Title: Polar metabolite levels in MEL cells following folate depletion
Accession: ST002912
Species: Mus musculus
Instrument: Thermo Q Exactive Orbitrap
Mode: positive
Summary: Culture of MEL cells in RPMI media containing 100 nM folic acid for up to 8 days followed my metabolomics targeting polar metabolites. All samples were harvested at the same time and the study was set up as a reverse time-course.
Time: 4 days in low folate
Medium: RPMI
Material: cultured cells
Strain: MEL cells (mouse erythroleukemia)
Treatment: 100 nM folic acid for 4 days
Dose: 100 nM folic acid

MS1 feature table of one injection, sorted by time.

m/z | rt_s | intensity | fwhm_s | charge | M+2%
865.284 | 1148 | 3.1e5 | 20 | - | -
572.821 | 1148 | 3.0e5 | 13 | - | -
792.295 | 1148 | 2.6e5 | 16 | 2 | -
633.348 | 1148 | 2.5e5 | 26 | - | -
591.357 | 1148 | 2.2e5 | 13 | - | -
700.796 | 1148 | 2.0e5 | 16 | - | -
73.195 | 1148 | 1.1e5 | 23 | - | -
79.647 | 1148 | 8.8e4 | 7 | - | -
433.882 | 1148 | 8.2e4 | 6 | - | -
603.820 | 1149 | 7.8e5 | 23 | - | -
499.827 | 1149 | 7.7e5 | 20 | - | -
113.107 | 1149 | 6.7e5 | 355 | - | -
169.949 | 1149 | 6.6e5 | 36 | - | -
297.921 | 1149 | 6.0e5 | 27 | - | -
466.841 | 1149 | 5.8e5 | 24 | - | -
778.829 | 1149 | 5.5e5 | 24 | - | -
663.847 | 1149 | 5.3e5 | 26 | - | -
382.879 | 1149 | 5.1e5 | 21 | - | -
697.321 | 1149 | 4.4e5 | 21 | 2 | -
740.784 | 1149 | 4.3e5 | 24 | - | -
747.829 | 1149 | 4.0e5 | 10 | - | -
531.832 | 1149 | 3.7e5 | 21 | - | -
168.938 | 1149 | 3.6e5 | 11 | - | -
624.330 | 1149 | 3.5e5 | 7 | - | -
488.868 | 1149 | 2.9e5 | 11 | - | -
877.747 | 1149 | 2.9e5 | 16 | - | -
834.285 | 1149 | 2.6e5 | 17 | - | -
91.743 | 1149 | 2.5e5 | 18 | - | -
678.767 | 1149 | 2.4e5 | 7 | - | -
540.348 | 1149 | 2.1e5 | 7 | 2 | -
730.293 | 1149 | 1.8e5 | 10 | - | -
422.884 | 1149 | 1.7e5 | 9 | - | -
253.931 | 1149 | 1.7e5 | 11 | - | -
484.843 | 1149 | 1.4e5 | 38 | - | -
357.908 | 1149 | 1.4e5 | 13 | - | -
467.343 | 1149 | 1.3e5 | 9 | - | -
279.158 | 1149 | 1.2e5 | 6 | - | -
487.366 | 1149 | 1.1e5 | 4 | - | -
398.872 | 1149 | 1.1e5 | 11 | - | -
261.131 | 1149 | 9.6e4 | 4 | - | -
426.868 | 1149 | 4.1e5 | 21 | - | -
393.863 | 1150 | 6.2e5 | 24 | - | -
709.783 | 1150 | 5.2e5 | 20 | - | -
950.738 | 1150 | 5.1e5 | 21 | - | -
932.702 | 1150 | 4.4e5 | 23 | - | -
170.950 | 1150 | 4.4e5 | 36 | - | -
381.903 | 1150 | 4.3e5 | 24 | - | -
897.756 | 1150 | 4.3e5 | 21 | - | -
848.719 | 1150 | 4.1e5 | 21 | - | -
675.339 | 1150 | 4.1e5 | 18 | - | -
823.294 | 1150 | 3.8e5 | 13 | - | -
812.304 | 1150 | 3.8e5 | 14 | - | -
793.765 | 1150 | 3.7e5 | 24 | - | -
717.330 | 1150 | 3.3e5 | 16 | 2 | -
602.349 | 1150 | 3.0e5 | 7 | - | -
750.302 | 1150 | 3.0e5 | 14 | - | -
686.329 | 1150 | 2.9e5 | 23 | 2 | -
666.321 | 1150 | 2.6e5 | 21 | - | -
498.356 | 1150 | 1.7e5 | 7 | - | -
359.922 | 1150 | 1.7e5 | 25 | - | -
498.830 | 1150 | 1.6e5 | 12 | - | -
72.758 | 1150 | 1.6e5 | 23 | - | -
542.321 | 1150 | 1.5e5 | 16 | 2 | -
467.357 | 1150 | 1.5e5 | 14 | - | -
436.357 | 1150 | 1.4e5 | 9 | - | -
73.196 | 1150 | 1.3e5 | 21 | - | -
77.643 | 1150 | 1.1e5 | 9 | - | -
500.329 | 1150 | 1.0e5 | 7 | - | -
82.089 | 1150 | 9.5e4 | 11 | - | -
332.869 | 1150 | 7.5e4 | 6 | - | -
356.913 | 1151 | 1.3e5 | 17 | - | -
329.890 | 1151 | 1.1e5 | 9 | - | -
504.849 | 1151 | 5.9e4 | 18 | - | -
886.764 | 1152 | 8.0e5 | 20 | - | -
519.839 | 1152 | 7.7e5 | 19 | - | -
342.886 | 1152 | 7.6e5 | 28 | - | -
729.793 | 1152 | 7.5e5 | 14 | - | -
448.850 | 1152 | 5.4e5 | 24 | - | -
625.786 | 1152 | 5.0e5 | 18 | - | -
939.749 | 1152 | 4.4e5 | 17 | - | -
274.898 | 1152 | 4.4e5 | 9 | - | -
728.321 | 1152 | 4.3e5 | 23 | - | -
888.739 | 1152 | 4.1e5 | 18 | - | -
644.339 | 1152 | 3.3e5 | 24 | 2 | -
700.765 | 1152 | 2.9e5 | 11 | - | -
970.746 | 1152 | 2.9e5 | 11 | - | -
340.864 | 1152 | 2.6e5 | 21 | - | -
805.759 | 1152 | 2.5e5 | 17 | - | -
908.746 | 1152 | 2.5e5 | 23 | - | -
708.311 | 1152 | 2.4e5 | 11 | - | -
907.276 | 1152 | 2.2e5 | 23 | - | -
845.275 | 1152 | 2.1e5 | 9 | - | -
84.964 | 1152 | 2.1e5 | 34 | - | -
949.766 | 1152 | 2.0e5 | 6 | - | -
162.953 | 1152 | 1.9e5 | 26 | - | -
423.880 | 1152 | 1.8e5 | 9 | - | -
789.820 | 1152 | 1.8e5 | 6 | - | -
972.720 | 1152 | 1.5e5 | 6 | - | -
822.741 | 1152 | 1.5e5 | 16 | - | -
358.881 | 1152 | 1.4e5 | 9 | - | -
675.839 | 1152 | 1.3e5 | 9 | - | -
378.905 | 1152 | 1.3e5 | 4 | - | -
425.365 | 1152 | 1.2e5 | 23 | - | -
292.920 | 1152 | 1.1e5 | 7 | - | -
360.923 | 1152 | 8.5e4 | 6 | - | -
400.903 | 1152 | 7.6e4 | 4 | - | -
274.757 | 1152 | 6.2e4 | 4 | - | -
128.963 | 1153 | 2.5e5 | 9 | - | -
582.339 | 1153 | 2.3e5 | 24 | - | -
719.303 | 1153 | 2.2e5 | 11 | - | -
638.796 | 1153 | 2.1e5 | 16 | - | -
635.321 | 1153 | 1.9e5 | 18 | - | -
128.935 | 1153 | 1.9e5 | 9 | - | -
678.783 | 1153 | 1.9e5 | 6 | - | -
254.932 | 1153 | 1.2e5 | 14 | - | -
292.876 | 1153 | 1.1e5 | 4 | - | -
442.900 | 1155 | 6.0e5 | 28 | - | -
234.908 | 1155 | 5.9e5 | 13 | - | -
633.850 | 1155 | 4.2e5 | 27 | - | -
907.778 | 1155 | 2.8e5 | 18 | - | -
572.850 | 1155 | 2.6e5 | 24 | - | -
128.941 | 1155 | 2.1e5 | 9 | - | -
550.869 | 1155 | 1.6e5 | 6 | - | -
718.833 | 1155 | 1.5e5 | 10 | - | -
140.068 | 1155 | 1.4e5 | 16 | - | -
531.329 | 1155 | 1.2e5 | 6 | - | -
319.895 | 1155 | 1.1e5 | 7 | - | -
540.849 | 1155 | 1.0e5 | 7 | - | -
442.875 | 1155 | 8.7e4 | 11 | - | -
440.829 | 1155 | 7.3e4 | 6 | - | -
82.089 | 1155 | 6.7e4 | 6 | - | -
234.930 | 1156 | 5.8e5 | 11 | - | -
128.905 | 1156 | 3.3e5 | 13 | - | -
659.777 | 1156 | 3.1e5 | 28 | - | -
298.922 | 1156 | 3.0e5 | 21 | - | -
316.920 | 1156 | 2.5e5 | 3 | - | -
250.949 | 1156 | 2.2e5 | 3 | - | -
128.936 | 1156 | 2.0e5 | 7 | - | -
803.284 | 1156 | 1.8e5 | 13 | - | -
434.857 | 1156 | 1.1e5 | 4 | - | -
480.821 | 1156 | 1.1e5 | 9 | - | -
316.188 | 1156 | 1.0e5 | 6 | - | -
549.366 | 1156 | 8.8e4 | 7 | - | -
398.840 | 1156 | 8.4e4 | 6 | - | -
433.882 | 1156 | 6.7e4 | 10 | - | -
315.906 | 1156 | 6.5e4 | 6 | - | -
467.858 | 1156 | 6.1e4 | 7 | - | -
261.121 | 1156 | 5.6e4 | 4 | - | -
235.013 | 1157 | 1.2e5 | 16 | - | -
74.060 | 1157 | 9.0e4 | 7 | - | -
169.004 | 1157 | 6.0e4 | 13 | - | -
168.939 | 1159 | 2.4e5 | 14 | - | -
128.964 | 1159 | 2.3e5 | 11 | - | -
318.919 | 1159 | 1.2e5 | 4 | - | -
217.105 | 1159 | 1.2e5 | 14 | - | -
316.905 | 1159 | 6.2e4 | 6 | - | -
456.366 | 1159 | 6.0e4 | 11 | - | -
128.915 | 1160 | 3.6e5 | 9 | - | -
162.929 | 1160 | 2.1e5 | 19 | - | -
91.743 | 1160 | 1.6e5 | 11 | - | -
292.908 | 1160 | 1.5e5 | 23 | - | -
234.933 | 1160 | 1.3e5 | 9 | - | -
132.102 | 1160 | 1.1e5 | 27 | - | -
234.823 | 1160 | 1.0e5 | 6 | - | -
251.944 | 1160 | 8.5e4 | 4 | - | -
414.374 | 1160 | 7.2e4 | 7 | - | -
128.993 | 1162 | 3.7e5 | 9 | - | -
418.872 | 1162 | 1.5e5 | 7 | - | -
689.772 | 1162 | 1.3e5 | 4 | - | -
334.865 | 1162 | 7.8e4 | 4 | - | -
268.918 | 1162 | 7.2e4 | 14 | - | -
464.845 | 1162 | 7.0e4 | 4 | - | -
484.895 | 1163 | 4.6e5 | 46 | - | -
128.937 | 1163 | 1.1e5 | 6 | - | -
261.130 | 1163 | 8.3e4 | 11 | - | -
116.071 | 1163 | 7.9e4 | 7 | - | -
478.835 | 1163 | 7.7e4 | 6 | - | -
877.747 | 1163 | 7.5e4 | 7 | - | -
180.964 | 1165 | 2.9e5 | 27 | - | -
206.943 | 1165 | 2.7e5 | 23 | - | -
186.944 | 1165 | 1.9e5 | 27 | - | -
226.936 | 1165 | 1.7e5 | 17 | - | -
166.951 | 1165 | 9.0e4 | 14 | - | -
120.972 | 1165 | 7.7e4 | 11 | - | -
282.221 | 1165 | 6.1e4 | 6 | - | -
356.898 | 1165 | 5.8e4 | 6 | - | -
78.956 | 1166 | 3.1e5 | 6 | - | -
168.940 | 1166 | 1.3e5 | 7 | - | -
360.891 | 1166 | 5.9e4 | 6 | - | -
788.787 | 1167 | 6.6e4 | 7 | - | -
524.820 | 1169 | 1.9e5 | 10 | - | -
736.747 | 1169 | 9.0e4 | 7 | - | -
589.824 | 1169 | 7.4e4 | 7 | - | -
838.765 | 1169 | 6.3e4 | 6 | - | -
140.971 | 1170 | 5.1e5 | 29 | - | -
292.882 | 1170 | 2.0e5 | 11 | - | -
670.803 | 1170 | 1.5e5 | 9 | - | -
608.802 | 1170 | 1.4e5 | 9 | - | -
692.783 | 1170 | 1.2e5 | 10 | - | -
652.766 | 1170 | 1.2e5 | 10 | - | -
